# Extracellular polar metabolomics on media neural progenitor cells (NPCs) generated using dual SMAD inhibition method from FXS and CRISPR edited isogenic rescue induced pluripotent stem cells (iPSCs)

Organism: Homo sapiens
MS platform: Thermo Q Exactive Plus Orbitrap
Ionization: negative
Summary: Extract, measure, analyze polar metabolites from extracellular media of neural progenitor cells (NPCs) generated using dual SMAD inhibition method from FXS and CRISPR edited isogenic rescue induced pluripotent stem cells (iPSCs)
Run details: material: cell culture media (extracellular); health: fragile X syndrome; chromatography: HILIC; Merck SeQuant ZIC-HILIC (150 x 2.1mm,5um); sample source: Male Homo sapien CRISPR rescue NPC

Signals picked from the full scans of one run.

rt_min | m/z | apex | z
10.66 | 94.985 | 5.7e4 | -
10.71 | 94.982 | 1.7e5 | -
10.71 | 94.976 | 1.4e5 | -
10.73 | 133.051 | 3.3e5 | -
10.73 | 200.986 | 1.4e5 | -
10.73 | 76.970 | 1.1e5 | -
10.73 | 96.055 | 8.4e4 | -
10.73 | 270.939 | 6.0e4 | -
10.73 | 100.003 | 5.8e4 | -
10.74 | 289.949 | 7.5e4 | -
10.76 | 139.006 | 2.2e5 | -
10.76 | 466.870 | 2.2e5 | 1
10.76 | 98.954 | 2.0e5 | -
10.76 | 544.847 | 1.2e5 | 1
10.76 | 411.090 | 9.0e4 | 1
10.76 | 259.013 | 7.8e4 | -
10.76 | 78.973 | 5.9e4 | -
10.76 | 288.950 | 6.8e5 | -
10.76 | 562.858 | 3.4e5 | 1
10.76 | 388.892 | 3.2e5 | 1
10.76 | 297.153 | 2.8e5 | -
10.76 | 340.931 | 2.5e5 | 1
10.76 | 418.908 | 1.2e5 | -
10.76 | 499.150 | 1.1e5 | 1
10.76 | 640.835 | 8.9e4 | 1
10.76 | 485.134 | 8.8e4 | 1
10.76 | 336.899 | 8.0e4 | 1
10.78 | 94.992 | 5.4e5 | -
10.78 | 137.939 | 5.4e5 | -
10.78 | 91.029 | 4.7e5 | -
10.78 | 79.956 | 3.4e5 | -
10.78 | 366.927 | 2.3e5 | 1
10.78 | 262.953 | 2.0e5 | -
10.78 | 287.953 | 1.9e5 | -
10.78 | 210.972 | 1.8e5 | -
10.78 | 426.880 | 1.5e5 | -
10.78 | 326.188 | 1.4e5 | 1
10.78 | 444.905 | 8.1e4 | 1
10.79 | 248.080 | 8.9e4 | -
10.79 | 408.870 | 7.4e4 | -
10.81 | 271.925 | 8.3e4 | -
10.81 | 135.019 | 8.3e4 | -
10.81 | 204.088 | 7.2e4 | -
10.81 | 118.003 | 7.1e4 | -
10.81 | 223.073 | 7.0e4 | -
10.81 | 253.084 | 6.8e4 | -
10.81 | 130.035 | 6.5e4 | -
10.83 | 96.962 | 5.4e5 | -
10.83 | 129.031 | 3.2e5 | -
10.83 | 96.952 | 1.5e5 | -
10.83 | 96.947 | 7.0e4 | -
10.83 | 111.044 | 5.9e4 | -
10.85 | 96.949 | 2.5e5 | -
10.85 | 96.989 | 2.3e5 | -
10.85 | 96.954 | 1.7e5 | -
10.85 | 96.965 | 1.4e5 | -
10.85 | 96.953 | 1.4e5 | -
10.85 | 139.969 | 1.0e5 | -
10.85 | 218.905 | 9.9e4 | -
10.85 | 216.896 | 9.3e4 | -
10.85 | 238.891 | 8.5e4 | -
10.85 | 95.009 | 7.2e4 | -
10.85 | 157.030 | 7.0e4 | -
10.85 | 163.049 | 6.5e4 | -
10.85 | 134.041 | 6.0e4 | -
10.88 | 118.941 | 4.4e5 | -
10.88 | 133.050 | 4.4e5 | -
10.88 | 156.926 | 2.8e5 | -
10.88 | 236.883 | 2.6e5 | -
10.88 | 176.916 | 2.2e5 | -
10.88 | 176.941 | 2.2e5 | -
10.88 | 195.926 | 2.1e5 | -
10.88 | 254.894 | 1.9e5 | -
10.88 | 196.931 | 1.8e5 | -
10.88 | 136.939 | 1.7e5 | -
10.88 | 152.917 | 8.8e4 | -
10.88 | 434.814 | 8.6e4 | 1
10.88 | 118.903 | 6.0e4 | -
10.88 | 238.879 | 6.0e4 | -
10.88 | 185.154 | 6.0e4 | -
10.90 | 216.909 | 7.8e5 | -
10.90 | 93.033 | 5.4e5 | 1
10.90 | 336.858 | 1.7e5 | -
10.90 | 330.842 | 1.2e5 | -
10.90 | 76.990 | 7.8e4 | -
10.90 | 218.944 | 6.9e4 | -
10.90 | 232.874 | 6.7e4 | -
10.93 | 97.958 | 7.0e5 | -
10.93 | 91.029 | 4.5e5 | -
10.93 | 191.019 | 3.6e5 | -
10.93 | 314.863 | 2.6e5 | 1
10.93 | 312.894 | 1.2e5 | -
10.93 | 103.998 | 8.1e4 | -
10.93 | 336.846 | 6.4e4 | -
10.95 | 126.935 | 6.6e5 | -
10.95 | 272.922 | 9.1e4 | -
10.97 | 253.914 | 5.5e5 | 1
10.97 | 254.911 | 5.2e5 | -
10.97 | 93.033 | 4.9e5 | -
10.97 | 271.925 | 9.9e4 | -
10.98 | 348.903 | 6.0e5 | 1
10.98 | 330.892 | 4.4e5 | 1
10.98 | 408.870 | 7.9e4 | 1
11.00 | 133.050 | 7.9e5 | -
11.00 | 96.976 | 7.9e5 | -
11.00 | 92.024 | 7.7e5 | -
11.00 | 90.008 | 7.4e5 | -
11.00 | 171.067 | 7.3e5 | -
11.00 | 87.007 | 7.1e5 | -
11.00 | 120.055 | 6.8e5 | -
11.00 | 130.040 | 6.8e5 | -
11.00 | 159.067 | 6.7e5 | -
11.00 | 186.078 | 6.0e5 | -
11.00 | 150.066 | 5.5e5 | -
11.00 | 147.067 | 5.3e5 | -
11.00 | 175.062 | 5.2e5 | -
11.00 | 108.019 | 5.2e5 | -
11.00 | 172.062 | 4.5e5 | -
11.00 | 189.077 | 4.3e5 | -
11.00 | 187.062 | 4.1e5 | -
11.00 | 110.035 | 4.0e5 | -
11.00 | 173.046 | 3.9e5 | -
11.00 | 149.045 | 3.9e5 | -
11.00 | 160.051 | 3.5e5 | -
11.00 | 198.078 | 3.3e5 | -
11.00 | 177.077 | 3.2e5 | -
11.00 | 146.035 | 3.1e5 | -
11.00 | 119.024 | 2.9e5 | -
11.00 | 146.071 | 2.9e5 | -
11.00 | 116.024 | 2.6e5 | -
11.00 | 135.055 | 2.6e5 | -
11.00 | 158.046 | 2.6e5 | -
11.00 | 164.046 | 2.5e5 | -
11.00 | 184.062 | 2.5e5 | -
11.00 | 214.073 | 2.3e5 | -
11.00 | 173.082 | 2.2e5 | -
11.00 | 138.066 | 2.1e5 | -
11.00 | 188.057 | 2.1e5 | -
11.00 | 225.089 | 2.0e5 | -
11.00 | 96.008 | 1.9e5 | -
11.00 | 248.080 | 1.7e5 | -
11.00 | 199.061 | 1.7e5 | -
11.00 | 138.030 | 1.6e5 | -
11.00 | 155.035 | 1.5e5 | -
11.00 | 178.061 | 1.5e5 | -
11.00 | 119.060 | 1.5e5 | -
11.00 | 228.089 | 1.5e5 | -
11.00 | 169.051 | 1.4e5 | -
11.00 | 426.880 | 1.3e5 | 1
11.00 | 111.055 | 1.3e5 | -
11.00 | 135.019 | 1.2e5 | -
11.00 | 242.104 | 1.2e5 | -
11.00 | 185.046 | 1.2e5 | -
11.00 | 109.941 | 1.1e5 | -
11.00 | 189.040 | 1.1e5 | -
11.00 | 170.046 | 1.0e5 | -
11.00 | 232.084 | 1.0e5 | -
11.00 | 240.089 | 9.4e4 | -
11.00 | 164.082 | 9.3e4 | -
11.00 | 155.045 | 8.9e4 | -
11.00 | 227.068 | 8.7e4 | -
11.00 | 244.084 | 8.1e4 | -
11.00 | 223.073 | 8.0e4 | -
11.00 | 215.056 | 7.4e4 | -
11.00 | 167.057 | 7.3e4 | -
11.00 | 195.905 | 6.8e4 | -
11.00 | 78.973 | 6.6e4 | -
11.00 | 250.084 | 6.5e4 | -
11.00 | 226.109 | 6.2e4 | -
11.02 | 137.939 | 7.9e5 | -
11.02 | 325.185 | 7.6e5 | 1
11.02 | 297.153 | 3.1e5 | 1
11.02 | 139.006 | 2.4e5 | -
11.02 | 336.899 | 1.1e5 | 1
11.02 | 139.937 | 1.1e5 | -
11.02 | 135.011 | 1.1e5 | -
11.02 | 94.971 | 8.7e4 | -
11.02 | 340.931 | 7.4e4 | -
11.02 | 258.921 | 5.8e4 | -
11.03 | 562.858 | 5.7e5 | 1
11.03 | 466.869 | 3.5e5 | 1
11.03 | 339.200 | 3.1e5 | 1
11.03 | 544.847 | 1.8e5 | 1
11.03 | 640.835 | 1.4e5 | 1
11.03 | 485.134 | 1.1e5 | 1
11.03 | 474.843 | 7.2e4 | 1
11.03 | 622.824 | 7.1e4 | 1
11.03 | 440.133 | 6.5e4 | 1
11.03 | 396.865 | 6.1e4 | 1
11.03 | 259.013 | 6.0e4 | -
11.03 | 370.881 | 5.9e4 | 1
11.05 | 388.892 | 4.4e5 | 1
11.05 | 411.090 | 1.1e5 | 1
11.05 | 190.017 | 9.5e4 | -
11.05 | 238.128 | 8.8e4 | -
11.05 | 184.937 | 6.5e4 | -
11.05 | 179.034 | 6.1e4 | -
11.07 | 210.931 | 3.2e5 | -
11.07 | 140.071 | 1.1e5 | -
11.07 | 499.150 | 9.8e4 | -
11.07 | 209.934 | 9.6e4 | -
11.09 | 130.086 | 6.1e5 | -
11.09 | 237.091 | 2.1e5 | -
11.09 | 173.008 | 9.7e4 | -
11.09 | 76.990 | 7.1e4 | -
11.09 | 125.043 | 5.8e4 | -
11.12 | 126.935 | 7.7e5 | -
11.12 | 156.056 | 1.0e5 | -
11.12 | 158.071 | 8.9e4 | -
11.12 | 142.040 | 8.6e4 | -
11.12 | 213.077 | 7.5e4 | -
11.12 | 91.039 | 6.6e4 | -
11.14 | 286.912 | 3.7e5 | -
11.14 | 74.992 | 3.5e5 | -
11.14 | 364.889 | 1.0e5 | 1
11.14 | 172.949 | 9.3e4 | -
11.14 | 130.929 | 8.8e4 | -
11.14 | 204.088 | 7.8e4 | -
11.14 | 152.034 | 7.2e4 | -
11.14 | 165.077 | 7.1e4 | -
11.14 | 287.912 | 6.5e4 | -
11.15 | 281.108 | 6.4e4 | -
11.17 | 95.012 | 1.0e5 | -
11.17 | 257.975 | 7.0e4 | -
11.19 | 288.909 | 1.9e5 | -
11.19 | 252.100 | 6.1e4 | -
11.21 | 94.972 | 8.6e4 | -
11.21 | 212.937 | 7.6e4 | -
11.21 | 148.961 | 7.0e4 | -
11.24 | 132.983 | 6.2e4 | -
11.26 | 94.992 | 6.4e5 | -
11.26 | 312.899 | 1.3e5 | -
11.29 | 121.040 | 7.3e5 | -
11.29 | 172.949 | 1.0e5 | -
11.29 | 185.046 | 7.1e4 | -
11.29 | 134.041 | 6.0e4 | -
11.31 | 87.007 | 6.7e5 | -
11.31 | 129.031 | 2.7e5 | -
11.31 | 156.951 | 9.8e4 | -
11.31 | 134.972 | 8.2e4 | -
11.34 | 96.976 | 7.3e5 | -
11.34 | 111.019 | 5.2e5 | -
11.34 | 116.024 | 2.0e5 | -
11.34 | 135.066 | 9.5e4 | -
11.36 | 136.050 | 7.1e5 | -
11.36 | 133.050 | 5.4e5 | -
11.36 | 108.019 | 5.2e5 | -
11.36 | 107.024 | 4.2e5 | -
11.36 | 124.050 | 4.2e5 | -
11.36 | 202.073 | 2.9e5 | -
11.36 | 201.077 | 2.3e5 | -
11.36 | 152.045 | 2.0e5 | -
11.36 | 213.089 | 1.9e5 | -
11.36 | 120.019 | 1.8e5 | -
11.36 | 158.046 | 1.7e5 | -
11.36 | 123.019 | 1.7e5 | -
11.36 | 134.071 | 1.5e5 | -
11.36 | 191.057 | 1.4e5 | -
11.36 | 162.077 | 1.4e5 | -
11.36 | 138.030 | 1.4e5 | -
11.36 | 158.035 | 1.3e5 | -
11.36 | 200.057 | 1.2e5 | -
11.36 | 158.071 | 1.1e5 | -
11.36 | 213.078 | 1.0e5 | -
11.36 | 191.093 | 1.0e5 | -
11.36 | 154.964 | 1.0e5 | -
11.36 | 212.093 | 9.9e4 | -
11.36 | 149.035 | 9.8e4 | -
11.36 | 135.019 | 9.2e4 | -
11.36 | 147.055 | 9.2e4 | -
11.36 | 172.051 | 8.1e4 | -
11.36 | 100.003 | 7.4e4 | -
11.36 | 223.073 | 7.3e4 | -
11.36 | 177.041 | 7.3e4 | -
11.36 | 162.959 | 6.7e4 | -
11.36 | 126.019 | 6.2e4 | -
11.36 | 188.093 | 6.1e4 | -
11.36 | 257.115 | 5.9e4 | -
11.36 | 314.886 | 5.9e4 | -
11.38 | 293.891 | 2.7e5 | -
11.38 | 175.953 | 8.8e4 | -
11.38 | 118.021 | 7.7e4 | -
11.38 | 372.866 | 6.8e4 | -
11.38 | 94.983 | 6.6e4 | -
11.38 | 252.930 | 6.6e4 | -
11.41 | 294.888 | 1.8e5 | -
11.43 | 150.970 | 8.6e4 | -
11.46 | 233.924 | 5.0e5 | -
11.46 | 370.869 | 2.6e5 | 1
11.46 | 134.959 | 1.2e5 | -
11.46 | 123.901 | 8.5e4 | -
11.48 | 168.066 | 6.5e4 | -
11.50 | 131.081 | 2.8e5 | -
11.50 | 172.949 | 1.2e5 | -
11.50 | 91.039 | 6.0e4 | -
11.53 | 118.040 | 5.7e5 | -
11.53 | 157.051 | 5.0e5 | -
11.53 | 133.050 | 4.4e5 | -
11.53 | 130.040 | 4.3e5 | -
11.53 | 172.062 | 2.6e5 | -
11.53 | 187.062 | 2.4e5 | -
11.53 | 160.051 | 2.1e5 | -
11.53 | 144.056 | 2.1e5 | -
11.53 | 133.040 | 1.9e5 | -
11.53 | 119.024 | 1.9e5 | -
11.53 | 311.902 | 1.9e5 | -
11.53 | 146.035 | 1.8e5 | -
11.53 | 173.082 | 1.6e5 | -
11.53 | 158.046 | 1.5e5 | -
11.53 | 116.024 | 1.5e5 | -
11.53 | 201.077 | 1.4e5 | -
11.53 | 214.073 | 1.3e5 | -
11.53 | 213.089 | 1.3e5 | -
11.53 | 185.082 | 1.2e5 | -
11.53 | 108.055 | 1.2e5 | -
11.53 | 178.061 | 1.1e5 | -
11.53 | 200.057 | 1.1e5 | -
11.53 | 183.067 | 1.1e5 | -
11.53 | 119.060 | 1.0e5 | -
11.53 | 89.013 | 1.0e5 | -
11.53 | 200.093 | 1.0e5 | -
11.53 | 199.061 | 9.3e4 | -
11.53 | 156.056 | 9.2e4 | -
11.53 | 158.035 | 8.9e4 | -
11.53 | 135.066 | 8.7e4 | -
11.53 | 162.030 | 8.6e4 | -
11.53 | 212.094 | 8.6e4 | -
11.53 | 205.072 | 8.1e4 | -
11.53 | 211.073 | 7.9e4 | -
11.53 | 204.088 | 7.3e4 | -
11.53 | 142.040 | 7.2e4 | -
11.53 | 180.077 | 6.7e4 | -
11.53 | 149.035 | 6.6e4 | -
11.53 | 185.046 | 6.0e4 | -
11.53 | 217.072 | 6.0e4 | -
11.55 | 91.029 | 6.5e5 | -
11.55 | 122.035 | 6.0e5 | -
11.55 | 148.051 | 6.0e5 | -
11.55 | 136.050 | 5.3e5 | -
11.55 | 159.067 | 4.4e5 | -
11.55 | 186.078 | 3.3e5 | -
11.55 | 82.040 | 3.1e5 | -
11.55 | 107.024 | 3.1e5 | -
11.55 | 108.019 | 2.9e5 | -
11.55 | 162.066 | 2.7e5 | -
11.55 | 190.073 | 1.9e5 | -
11.55 | 177.077 | 1.7e5 | -
11.55 | 150.030 | 1.4e5 | -
11.55 | 108.038 | 1.3e5 | -
11.55 | 120.019 | 1.2e5 | -
11.55 | 152.045 | 1.1e5 | -
11.55 | 96.055 | 9.7e4 | -
11.55 | 199.073 | 9.7e4 | -
11.55 | 164.082 | 9.1e4 | -
11.55 | 176.046 | 8.9e4 | -
11.55 | 110.043 | 8.3e4 | -
11.55 | 165.077 | 8.1e4 | -
11.55 | 172.051 | 8.0e4 | -
11.55 | 170.046 | 8.0e4 | -
11.55 | 169.051 | 7.6e4 | -
11.55 | 135.019 | 7.5e4 | -
11.55 | 203.093 | 7.2e4 | -
11.55 | 118.003 | 7.1e4 | -
11.55 | 176.082 | 6.8e4 | -
11.55 | 155.035 | 5.9e4 | -
11.58 | 74.992 | 3.6e5 | -
11.58 | 161.082 | 1.0e5 | -
11.58 | 102.026 | 6.2e4 | -
11.62 | 172.950 | 1.1e5 | -
11.65 | 180.957 | 8.7e4 | -
11.67 | 94.003 | 8.9e4 | -
11.67 | 76.990 | 8.4e4 | -
11.67 | 141.066 | 6.5e4 | -
11.70 | 94.976 | 1.3e5 | -
11.72 | 94.971 | 1.2e5 | -
11.77 | 152.970 | 7.7e4 | -
11.77 | 111.044 | 6.0e4 | -
11.79 | 194.939 | 1.9e5 | -
11.79 | 176.046 | 8.0e4 | -
11.79 | 172.051 | 8.0e4 | -
11.79 | 132.019 | 6.9e4 | -
11.79 | 218.068 | 5.8e4 | -
11.82 | 240.871 | 6.5e5 | -
11.84 | 238.870 | 4.7e5 | -
11.84 | 237.871 | 4.1e5 | -
11.84 | 234.872 | 4.0e5 | -
11.84 | 236.870 | 2.5e5 | -
11.84 | 239.871 | 2.5e5 | -
11.84 | 242.873 | 2.3e5 | -
11.84 | 318.848 | 2.3e5 | -
11.84 | 316.848 | 1.5e5 | -
11.84 | 317.849 | 1.1e5 | -
11.87 | 312.850 | 1.3e5 | 1
11.87 | 320.851 | 7.4e4 | -
11.89 | 315.849 | 1.4e5 | -
11.89 | 124.006 | 1.4e5 | -
11.89 | 154.050 | 6.3e4 | -
11.89 | 191.093 | 6.0e4 | -
11.94 | 172.965 | 9.1e4 | -
11.94 | 184.937 | 6.0e4 | -
